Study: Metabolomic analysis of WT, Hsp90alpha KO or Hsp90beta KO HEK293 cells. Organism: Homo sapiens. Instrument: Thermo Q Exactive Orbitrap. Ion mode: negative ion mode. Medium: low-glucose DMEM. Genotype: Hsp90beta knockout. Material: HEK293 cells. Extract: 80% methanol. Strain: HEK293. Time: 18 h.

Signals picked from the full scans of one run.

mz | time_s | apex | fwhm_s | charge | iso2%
426.022 | 729 | 1.2e7 | 14 | 1 | 9
431.039 | 729 | 2.8e6 | 14 | 1 | 5
115.040 | 729 | 7.5e5 | 68 | 1 | -
606.077 | 730 | 1.4e7 | 12 | 1 | 12
89.024 | 730 | 3.5e6 | 13 | - | -
617.116 | 730 | 1.1e6 | 12 | 1 | 17
519.041 | 730 | 7.8e5 | 6 | 1 | -
611.096 | 731 | 3.5e6 | 11 | - | -
302.533 | 731 | 3.1e6 | 12 | 2 | -
612.099 | 731 | 2.7e6 | 12 | 1 | 28
609.087 | 731 | 1.5e6 | 12 | 1 | -
305.042 | 731 | 7.6e5 | 12 | 1 | 16
117.019 | 733 | 2.1e6 | 6 | - | -
308.005 | 734 | 3.7e6 | 11 | 1 | -
405.982 | 734 | 2.8e6 | 11 | 1 | 3
98.974 | 734 | 1.0e6 | 5 | - | -
503.959 | 734 | 9.2e5 | 10 | - | -
272.018 | 734 | 7.7e5 | 12 | - | -
523.999 | 734 | 7.6e5 | 8 | 1 | 12
305.543 | 734 | 6.3e5 | 13 | 1 | 14
78.959 | 735 | 8.6e6 | 6 | - | -
134.943 | 735 | 1.3e6 | 5 | - | -
402.995 | 737 | 1.6e6 | 11 | 1 | 11
112.986 | 737 | 1.4e6 | 29 | - | -
96.970 | 739 | 1.9e8 | 10 | 1 | 1
147.030 | 739 | 1.2e6 | 12 | - | -
191.020 | 739 | 5.9e5 | 21 | - | -
78.959 | 740 | 1.2e7 | 5 | - | -
117.019 | 740 | 3.6e6 | 18 | 1 | 6
488.877 | 740 | 2.0e6 | 37 | - | -
158.925 | 740 | 1.4e6 | 17 | - | -
189.052 | 740 | 6.9e5 | 16 | - | -
194.946 | 741 | 2.7e8 | 19 | 1 | 2
96.970 | 741 | 2.1e8 | 13 | 1 | 1
176.936 | 741 | 8.6e7 | 19 | 1 | 1
292.923 | 741 | 7.6e7 | 21 | 1 | 2
390.900 | 741 | 8.3e6 | 27 | 1 | 4
138.020 | 741 | 3.4e6 | 8 | - | -
586.857 | 741 | 8.2e5 | 38 | - | -
216.928 | 741 | 7.1e5 | 55 | - | -
132.946 | 742 | 5.2e6 | 22 | - | -
134.943 | 742 | 1.9e6 | 7 | - | -
119.035 | 743 | 6.6e6 | 9 | - | -
194.943 | 743 | 3.9e6 | 10 | - | -
156.991 | 743 | 1.1e6 | 23 | - | -
287.995 | 743 | 7.6e5 | 15 | - | -
128.035 | 745 | 6.8e6 | 7 | - | -
134.943 | 746 | 1.6e6 | 5 | - | -
112.040 | 746 | 1.1e6 | 19 | 1 | -
190.018 | 746 | 9.2e5 | 16 | - | -
194.954 | 747 | 1.1e6 | 22 | - | -
96.970 | 748 | 1.6e8 | 14 | - | -
194.939 | 749 | 1.0e6 | 11 | - | -
116.072 | 749 | 7.2e5 | 324 | - | -
134.943 | 751 | 1.2e6 | 12 | - | -
96.967 | 751 | 7.5e5 | 12 | - | -
138.020 | 753 | 3.6e6 | 16 | - | -
414.846 | 753 | 9.0e5 | 38 | 1 | -
78.959 | 754 | 5.9e6 | 9 | - | -
89.024 | 754 | 3.5e6 | 36 | - | -
265.042 | 756 | 6.3e5 | 22 | - | -
92.034 | 757 | 1.2e6 | 40 | - | -
130.087 | 757 | 9.7e5 | 24 | - | -
512.822 | 758 | 1.3e6 | 41 | 1 | 5
196.895 | 758 | 1.2e6 | 40 | - | -
88.004 | 758 | 9.0e5 | 57 | - | -
112.999 | 758 | 6.0e5 | 332 | 1 | -
112.986 | 761 | 1.4e6 | 16 | - | -
75.009 | 761 | 7.2e5 | 54 | - | -
87.009 | 761 | 6.8e5 | 57 | - | -
129.056 | 762 | 7.9e5 | 330 | - | -
146.018 | 764 | 1.1e6 | 6 | - | -
101.024 | 767 | 2.4e6 | 11 | 1 | 4
112.986 | 767 | 1.5e6 | 25 | - | -
132.946 | 767 | 1.2e6 | 16 | - | -
96.970 | 768 | 4.3e7 | 10 | - | -
145.014 | 768 | 1.4e7 | 9 | 1 | 9
242.991 | 769 | 8.2e5 | 14 | 1 | 13
412.882 | 771 | 1.6e6 | 39 | - | -
314.905 | 771 | 1.2e6 | 51 | - | -
194.943 | 772 | 6.8e5 | 9 | - | -
96.970 | 774 | 3.1e7 | 5 | - | -
134.018 | 774 | 1.0e6 | 5 | - | -
118.051 | 776 | 6.3e5 | 276 | - | -
89.024 | 780 | 3.2e6 | 9 | - | -
184.001 | 780 | 1.5e6 | 14 | 1 | -
128.035 | 781 | 5.9e6 | 99 | - | -
138.020 | 782 | 3.7e6 | 62 | - | -
230.991 | 782 | 1.2e6 | 15 | 1 | 8
75.009 | 783 | 6.8e5 | 6 | - | -
133.014 | 785 | 7.1e7 | 16 | 1 | 7
136.024 | 785 | 1.8e6 | 16 | 1 | -
168.991 | 787 | 1.6e6 | 15 | 1 | -
119.035 | 791 | 6.6e6 | 250 | - | -
115.004 | 791 | 3.6e6 | 21 | 1 | 7
141.017 | 791 | 1.8e6 | 10 | - | -
177.040 | 791 | 1.6e6 | 83 | - | -
92.034 | 791 | 1.1e6 | 5 | - | -
112.986 | 792 | 1.4e6 | 57 | - | -
603.968 | 792 | 9.2e5 | 25 | 1 | 14
75.009 | 792 | 7.0e5 | 12 | - | -
89.024 | 793 | 3.2e6 | 22 | - | -
511.005 | 796 | 5.2e6 | 17 | 1 | 6
293.486 | 796 | 2.8e6 | 17 | 2 | -
217.003 | 796 | 1.8e6 | 18 | 1 | -
508.998 | 796 | 1.6e6 | 17 | 1 | -
265.984 | 796 | 1.1e6 | 16 | 2 | -
134.047 | 796 | 9.6e5 | 28 | 1 | -
130.087 | 796 | 9.3e5 | 265 | - | -
505.988 | 797 | 2.0e7 | 18 | 1 | 11
426.022 | 797 | 4.8e6 | 17 | 1 | 10
571.070 | 797 | 4.0e6 | 15 | 1 | -
576.087 | 797 | 3.0e6 | 15 | 1 | 7
78.959 | 797 | 2.2e6 | 6 | - | -
570.067 | 797 | 1.6e6 | 15 | - | -
573.077 | 797 | 1.3e6 | 15 | - | -
431.039 | 797 | 1.2e6 | 15 | 1 | 7
252.491 | 797 | 1.0e6 | 16 | 1 | 5
574.080 | 797 | 1.0e6 | 13 | - | -
265.042 | 797 | 8.1e5 | 15 | - | -
568.060 | 797 | 8.0e5 | 15 | 1 | -
575.083 | 797 | 7.4e5 | 15 | - | -
295.994 | 797 | 7.1e5 | 16 | 2 | -
312.464 | 797 | 5.9e5 | 16 | 2 | -
263.475 | 798 | 4.2e6 | 17 | 2 | -
565.050 | 798 | 1.5e6 | 15 | 1 | 29
587.981 | 798 | 1.3e6 | 18 | 1 | 16
141.017 | 799 | 1.8e6 | 6 | - | -
78.959 | 801 | 1.8e6 | 12 | - | -
88.004 | 802 | 8.2e5 | 251 | - | -
92.034 | 807 | 1.1e6 | 91 | - | -
89.024 | 808 | 3.1e6 | 15 | - | -
402.995 | 809 | 7.4e6 | 15 | 1 | 29
408.011 | 809 | 6.4e6 | 15 | 1 | 5
406.005 | 809 | 1.8e6 | 15 | - | -
407.008 | 809 | 9.3e5 | 15 | - | -
500.972 | 809 | 9.3e5 | 14 | 1 | -
338.066 | 814 | 8.6e5 | 23 | - | -
175.036 | 815 | 2.5e6 | 10 | 1 | -
132.030 | 815 | 8.1e5 | 14 | 1 | 7
138.020 | 822 | 3.5e6 | 6 | - | -
96.970 | 823 | 7.2e6 | 6 | - | -
141.017 | 823 | 1.9e6 | 25 | - | -
305.069 | 824 | 7.2e6 | 15 | 2 | -
402.011 | 824 | 2.3e6 | 15 | 1 | 13
407.028 | 824 | 7.1e5 | 16 | 1 | 4
611.150 | 825 | 5.8e6 | 16 | 1 | 10
709.131 | 825 | 8.0e5 | 18 | 1 | 14
246.062 | 827 | 1.5e6 | 15 | 1 | 10
138.020 | 828 | 3.4e6 | 13 | - | -
141.017 | 829 | 2.0e6 | 6 | - | -
187.996 | 834 | 2.9e6 | 17 | - | -
184.986 | 834 | 2.0e6 | 17 | 1 | 8
285.973 | 834 | 6.7e5 | 15 | - | -
89.024 | 837 | 3.0e6 | 22 | - | -
138.020 | 841 | 3.6e6 | 9 | - | -
492.086 | 841 | 6.2e5 | 11 | 1 | 6
141.017 | 842 | 2.2e6 | 14 | - | -
303.083 | 845 | 8.8e6 | 14 | 1 | 3
401.060 | 845 | 6.8e6 | 15 | 1 | 4
285.073 | 845 | 1.4e6 | 14 | 1 | 2
75.009 | 845 | 7.0e5 | 86 | - | -
89.024 | 848 | 3.0e6 | 29 | - | -
112.986 | 848 | 1.3e6 | 6 | - | -
138.020 | 850 | 3.5e6 | 5 | - | -
216.928 | 851 | 7.2e5 | 33 | - | -
261.073 | 852 | 3.2e6 | 13 | 1 | 4
141.017 | 853 | 2.2e6 | 28 | - | -
138.020 | 855 | 3.5e6 | 9 | - | -
168.981 | 855 | 1.8e6 | 14 | - | -
112.986 | 857 | 1.3e6 | 27 | - | -
247.057 | 859 | 1.6e6 | 12 | 1 | 3
96.970 | 860 | 5.2e6 | 31 | - | -
401.050 | 860 | 7.1e5 | 11 | 1 | -
194.937 | 862 | 1.5e6 | 24 | - | -
169.985 | 864 | 8.9e5 | 16 | - | -
442.017 | 864 | 8.3e5 | 19 | 1 | 21
267.953 | 865 | 2.0e6 | 13 | - | -
264.942 | 865 | 1.5e6 | 13 | 1 | 8
166.975 | 865 | 6.5e5 | 15 | 1 | -
194.927 | 868 | 1.3e7 | 14 | 1 | 9
96.960 | 868 | 4.7e6 | 16 | - | -
138.020 | 869 | 3.6e6 | 10 | - | -
78.959 | 869 | 1.1e6 | 20 | - | -
251.962 | 869 | 5.7e5 | 18 | 2 | -
485.971 | 870 | 1.3e6 | 19 | 1 | -
408.012 | 870 | 1.0e6 | 16 | 1 | 5
281.972 | 870 | 5.6e5 | 15 | 2 | -
482.961 | 871 | 4.6e6 | 20 | 1 | -
487.978 | 871 | 4.1e6 | 20 | 1 | 5
484.968 | 871 | 1.5e6 | 20 | - | -
402.995 | 871 | 1.2e6 | 18 | 1 | -
141.017 | 876 | 2.1e6 | 5 | - | -
96.970 | 883 | 3.6e6 | 5 | - | -
481.977 | 884 | 1.6e6 | 19 | 1 | 15
75.009 | 888 | 6.4e5 | 5 | - | -
191.020 | 889 | 4.0e7 | 21 | 1 | 23
89.024 | 889 | 2.9e6 | 28 | - | -
111.009 | 889 | 9.6e5 | 30 | 1 | 12
128.035 | 890 | 4.6e6 | 31 | - | -
92.034 | 892 | 8.9e5 | 84 | - | -
87.009 | 893 | 7.3e5 | 284 | - | -
96.970 | 894 | 3.2e6 | 13 | - | -
138.020 | 896 | 3.7e6 | 27 | - | -
338.989 | 896 | 1.0e6 | 33 | 1 | -
345.009 | 897 | 1.8e6 | 40 | - | -
173.009 | 898 | 2.0e6 | 14 | 1 | 21
112.986 | 899 | 1.4e6 | 26 | - | -
129.019 | 899 | 8.2e5 | 23 | 1 | -
341.999 | 899 | 6.1e5 | 30 | - | -
96.970 | 902 | 3.4e6 | 19 | - | -
145.098 | 907 | 4.6e6 | 6 | - | -
138.020 | 910 | 3.6e6 | 6 | - | -
145.098 | 914 | 6.6e6 | 15 | 1 | -
216.928 | 915 | 6.1e5 | 33 | - | -
138.020 | 917 | 3.6e6 | 9 | - | -
112.986 | 917 | 1.3e6 | 25 | - | -
422.088 | 917 | 1.3e6 | 14 | 1 | 8
128.035 | 919 | 4.4e6 | 17 | - | -
138.020 | 923 | 3.6e6 | 5 | - | -
527.000 | 928 | 8.4e5 | 19 | 1 | -
521.983 | 929 | 1.3e6 | 18 | 1 | 21
173.104 | 933 | 3.3e6 | 6 | - | -
173.104 | 938 | 4.6e6 | 5 | 1 | -
128.035 | 938 | 4.3e6 | 33 | - | -
138.020 | 938 | 3.6e6 | 5 | - | -
89.024 | 940 | 2.8e6 | 60 | - | -
75.009 | 940 | 7.0e5 | 110 | - | -
138.020 | 944 | 3.6e6 | 19 | - | -
579.030 | 953 | 8.2e5 | 16 | 1 | 10
585.050 | 953 | 5.6e5 | 16 | 1 | 23
177.040 | 957 | 1.7e6 | 134 | - | -
248.023 | 960 | 1.1e6 | 20 | 1 | 8
128.035 | 962 | 4.2e6 | 12 | - | -
138.020 | 969 | 3.6e6 | 12 | - | -
112.986 | 969 | 1.3e6 | 36 | - | -
89.024 | 970 | 2.8e6 | 8 | - | -
112.986 | 971 | 1.3e6 | 4 | - | -
92.034 | 977 | 8.3e5 | 28 | - | -
176.936 | 981 | 1.3e6 | 114 | - | -
138.020 | 982 | 3.6e6 | 28 | - | -
128.035 | 987 | 4.1e6 | 28 | - | -
112.986 | 995 | 1.4e6 | 26 | - | -
96.970 | 999 | 2.1e6 | 54 | - | -
89.024 | 1002 | 2.6e6 | 8 | - | -
128.035 | 1007 | 4.1e6 | 47 | - | -
178.973 | 1011 | 9.2e5 | 113 | - | -
119.035 | 1014 | 5.9e6 | 17 | - | -
116.929 | 1018 | 1.8e6 | 66 | - | -
141.017 | 1019 | 4.0e6 | 147 | - | -
138.020 | 1022 | 3.7e6 | 15 | - | -
89.024 | 1022 | 2.7e6 | 16 | - | -
342.044 | 1027 | 1.0e6 | 18 | 1 | 5
320.062 | 1028 | 8.7e6 | 15 | 1 | 6
302.052 | 1028 | 2.0e6 | 14 | 1 | 5
419.988 | 1028 | 6.3e5 | 12 | 1 | 4
121.029 | 1028 | 6.1e5 | 297 | - | -
115.040 | 1031 | 7.2e5 | 254 | - | -
89.024 | 1032 | 2.7e6 | 25 | - | -
112.986 | 1033 | 1.4e6 | 26 | 1 | -
75.009 | 1033 | 6.9e5 | 47 | - | -
119.035 | 1036 | 6.0e6 | 30 | - | -
177.040 | 1036 | 1.8e6 | 92 | - | -
92.034 | 1037 | 8.3e5 | 47 | - | -
138.020 | 1045 | 3.6e6 | 9 | - | -
141.017 | 1049 | 4.5e6 | 26 | - | -
128.035 | 1049 | 3.9e6 | 5 | - | -
75.009 | 1049 | 6.8e5 | 5 | - | -
133.014 | 1086 | 8.3e5 | 11 | 1 | 1
117.019 | 1105 | 6.6e5 | 54 | - | -
83.025 | 1140 | 1.1e6 | 28 | - | -
141.017 | 1151 | 5.7e5 | 7 | - | -
83.025 | 1159 | 1.5e6 | 16 | - | -
138.020 | 1160 | 8.0e5 | 19 | - | -
75.009 | 1175 | 2.8e6 | 11 | - | -
126.965 | 1175 | 1.2e6 | 5 | - | -
101.036 | 1175 | 1.0e6 | 12 | - | -
72.993 | 1175 | 8.5e5 | 12 | - | -
88.004 | 1175 | 8.1e5 | 13 | - | -
83.025 | 1176 | 3.4e7 | 12 | - | -
98.025 | 1176 | 9.6e6 | 11 | 1 | -
134.036 | 1176 | 7.5e6 | 12 | 1 | -
92.025 | 1176 | 6.7e6 | 12 | 1 | -
125.036 | 1176 | 6.1e6 | 12 | 1 | 3
95.025 | 1176 | 5.1e6 | 12 | - | -
113.036 | 1176 | 5.0e6 | 12 | - | -
122.036 | 1176 | 4.8e6 | 12 | 1 | 10
107.025 | 1176 | 4.7e6 | 12 | - | -
137.036 | 1176 | 4.5e6 | 12 | 1 | -
140.047 | 1176 | 4.5e6 | 12 | 1 | -
111.020 | 1176 | 4.1e6 | 12 | 1 | -
139.051 | 1176 | 4.1e6 | 12 | 1 | 7
152.046 | 1176 | 4.0e6 | 12 | - | -
128.035 | 1176 | 3.3e6 | 15 | 1 | -
164.047 | 1176 | 2.9e6 | 12 | - | -
99.020 | 1176 | 2.9e6 | 12 | - | -
127.051 | 1176 | 2.9e6 | 12 | 1 | -
121.041 | 1176 | 2.9e6 | 12 | - | -
82.030 | 1176 | 2.7e6 | 12 | - | -
86.025 | 1176 | 2.7e6 | 12 | - | -
131.036 | 1176 | 2.7e6 | 12 | - | -
138.031 | 1176 | 2.5e6 | 12 | - | -
169.062 | 1176 | 2.5e6 | 12 | 1 | -
155.046 | 1176 | 2.4e6 | 12 | 1 | -
116.025 | 1176 | 2.3e6 | 12 | 1 | -
141.031 | 1176 | 2.3e6 | 11 | - | -
126.031 | 1176 | 2.3e6 | 12 | - | -
93.009 | 1176 | 2.3e6 | 11 | - | -
90.010 | 1176 | 2.3e6 | 8 | - | -
108.020 | 1176 | 2.2e6 | 12 | - | -
84.009 | 1176 | 2.1e6 | 11 | - | -
114.020 | 1176 | 2.1e6 | 11 | - | -
120.020 | 1176 | 2.1e6 | 11 | - | -
119.025 | 1176 | 2.1e6 | 11 | - | -
116.035 | 1176 | 2.1e6 | 12 | - | -
102.020 | 1176 | 1.8e6 | 11 | - | -
146.036 | 1176 | 1.8e6 | 12 | - | -
150.031 | 1176 | 1.7e6 | 12 | - | -
96.009 | 1176 | 1.5e6 | 12 | - | -
123.020 | 1176 | 1.5e6 | 12 | - | -
117.019 | 1176 | 1.3e6 | 13 | - | -
110.025 | 1176 | 1.3e6 | 12 | - | -
137.047 | 1176 | 1.2e6 | 12 | - | -
143.046 | 1176 | 1.2e6 | 11 | - | -
182.057 | 1176 | 1.2e6 | 12 | - | -
129.031 | 1176 | 1.2e6 | 11 | - | -
135.031 | 1176 | 1.1e6 | 12 | - | -
153.031 | 1176 | 1.1e6 | 12 | - | -
126.020 | 1176 | 1.1e6 | 12 | - | -
167.046 | 1176 | 1.1e6 | 12 | - | -
168.041 | 1176 | 1.0e6 | 12 | - | -
170.057 | 1176 | 1.0e6 | 12 | - | -
127.015 | 1176 | 1.0e6 | 12 | - | -
157.062 | 1176 | 9.6e5 | 12 | - | -
176.046 | 1176 | 9.4e5 | 12 | - | -
132.020 | 1176 | 9.2e5 | 11 | - | -
87.020 | 1176 | 9.0e5 | 12 | - | -
89.015 | 1176 | 9.0e5 | 10 | - | -
149.036 | 1176 | 8.9e5 | 12 | - | -
180.041 | 1176 | 8.8e5 | 12 | - | -
156.041 | 1176 | 8.5e5 | 12 | - | -
177.041 | 1176 | 8.1e5 | 12 | - | -
87.009 | 1176 | 8.1e5 | 12 | - | -
147.031 | 1176 | 7.9e5 | 11 | - | -
194.057 | 1176 | 7.7e5 | 12 | - | -
165.042 | 1176 | 7.2e5 | 12 | - | -
72.009 | 1176 | 7.2e5 | 12 | - | -
112.004 | 1176 | 7.0e5 | 12 | - | -
184.073 | 1176 | 6.8e5 | 11 | - | -
94.041 | 1176 | 6.8e5 | 11 | - | -
140.035 | 1176 | 6.5e5 | 12 | - | -
100.004 | 1176 | 6.3e5 | 12 | - | -
94.005 | 1176 | 6.0e5 | 10 | - | -
124.015 | 1176 | 6.0e5 | 12 | - | -
162.031 | 1176 | 6.0e5 | 12 | - | -
139.015 | 1176 | 5.8e5 | 12 | - | -
80.002 | 1176 | 5.7e5 | 8 | - | -
115.015 | 1176 | 5.7e5 | 12 | - | -
223.084 | 1176 | 5.6e5 | 11 | - | -
84.020 | 1176 | 5.6e5 | 12 | - | -
109.004 | 1176 | 5.5e5 | 10 | - | -
149.047 | 1177 | 2.4e6 | 12 | 1 | -
161.047 | 1177 | 2.0e6 | 12 | 1 | -
191.057 | 1177 | 1.6e6 | 12 | - | -
104.025 | 1177 | 1.5e6 | 12 | - | -
112.040 | 1177 | 1.3e6 | 12 | - | -
208.073 | 1177 | 9.8e5 | 12 | - | -
181.073 | 1177 | 7.0e5 | 12 | - | -
203.057 | 1177 | 6.7e5 | 12 | - | -
209.068 | 1177 | 6.1e5 | 12 | - | -
218.068 | 1177 | 5.8e5 | 12 | - | -
106.041 | 1179 | 2.3e7 | 8 | 1 | 1
133.041 | 1179 | 1.4e6 | 11 | - | -
109.041 | 1180 | 1.3e7 | 12 | 1 | 2
136.052 | 1180 | 1.0e7 | 12 | 1 | 1
97.041 | 1180 | 8.1e6 | 12 | 1 | -
91.030 | 1180 | 6.6e6 | 12 | - | -
124.052 | 1180 | 6.0e6 | 12 | 1 | 5
110.036 | 1180 | 4.2e6 | 12 | 1 | -
150.067 | 1180 | 4.1e6 | 11 | 1 | -
145.052 | 1180 | 4.0e6 | 11 | 1 | 11
120.057 | 1180 | 3.4e6 | 11 | 1 | -
154.062 | 1180 | 2.6e6 | 12 | 1 | 16
123.056 | 1180 | 2.3e6 | 11 | 1 | 16
115.051 | 1180 | 2.1e6 | 12 | - | -
193.073 | 1180 | 2.0e6 | 12 | 1 | -
179.057 | 1180 | 1.9e6 | 12 | 1 | 27
160.052 | 1180 | 1.7e6 | 12 | - | -
74.025 | 1180 | 1.7e6 | 12 | - | -
105.046 | 1180 | 1.4e6 | 11 | - | -
135.056 | 1180 | 1.3e6 | 11 | - | -
84.028 | 1180 | 1.1e6 | 12 | - | -
108.057 | 1180 | 1.0e6 | 11 | - | -
82.041 | 1180 | 9.8e5 | 11 | - | -
141.067 | 1180 | 9.6e5 | 12 | - | -
165.078 | 1180 | 9.5e5 | 11 | - | -
207.089 | 1180 | 8.3e5 | 11 | - | -
100.040 | 1180 | 8.3e5 | 12 | - | -
135.068 | 1180 | 7.9e5 | 11 | - | -
94.030 | 1180 | 7.5e5 | 12 | - | -
